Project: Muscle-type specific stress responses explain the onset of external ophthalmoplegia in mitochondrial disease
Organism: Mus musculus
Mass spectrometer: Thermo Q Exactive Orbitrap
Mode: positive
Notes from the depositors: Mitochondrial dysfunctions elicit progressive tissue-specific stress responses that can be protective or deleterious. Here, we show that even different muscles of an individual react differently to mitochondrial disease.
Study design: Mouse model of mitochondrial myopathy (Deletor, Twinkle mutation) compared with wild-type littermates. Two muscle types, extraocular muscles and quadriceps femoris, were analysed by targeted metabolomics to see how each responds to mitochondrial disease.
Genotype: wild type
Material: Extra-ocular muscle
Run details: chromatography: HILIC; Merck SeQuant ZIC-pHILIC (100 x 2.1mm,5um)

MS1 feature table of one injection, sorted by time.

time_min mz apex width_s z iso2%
9.06 218.102 4.7e5 9 - -
9.06 222.112 4.5e5 35 - -
9.06 199.096 4.5e5 5 - -
9.06 168.033 4.4e5 7 - -
9.06 251.185 4.3e5 5 - -
9.06 203.139 4.2e5 9 - -
9.06 123.040 4.0e5 40 - -
9.06 130.159 3.9e5 114 - -
9.06 166.086 3.8e5 13 - -
9.06 198.185 3.6e5 26 - -
9.06 315.158 3.5e5 12 - -
9.06 288.203 3.4e5 13 - -
9.06 228.196 3.0e5 8 - -
9.06 97.991 2.9e5 28 - -
9.06 209.154 2.9e5 8 - -
9.06 219.097 2.8e5 15 - -
9.06 222.149 2.6e5 26 - -
9.06 136.062 2.6e5 22 - -
9.06 213.094 2.5e5 26 - -
9.06 344.127 2.5e5 9 - -
9.06 210.089 2.4e5 10 - -
9.06 181.086 2.4e5 8 - -
9.06 214.082 2.3e5 13 - -
9.06 272.134 2.2e5 6 - -
9.06 215.128 2.1e5 8 - -
9.06 192.175 2.1e5 9 - -
9.06 176.092 2.0e5 19 - -
9.06 260.197 2.0e5 16 - -
9.06 334.186 2.0e5 20 - -
9.06 216.123 2.0e5 9 - -
9.06 160.133 2.0e5 21 - -
9.06 130.050 1.9e5 26 - -
9.06 188.103 1.9e5 19 - -
9.06 277.089 1.8e5 5 - -
9.06 186.043 1.6e5 17 - -
9.06 276.144 1.6e5 10 - -
9.06 431.160 1.6e5 10 - -
9.06 313.176 1.5e5 35 - -
9.06 144.066 1.5e5 66 - -
9.06 169.086 1.5e5 6 - -
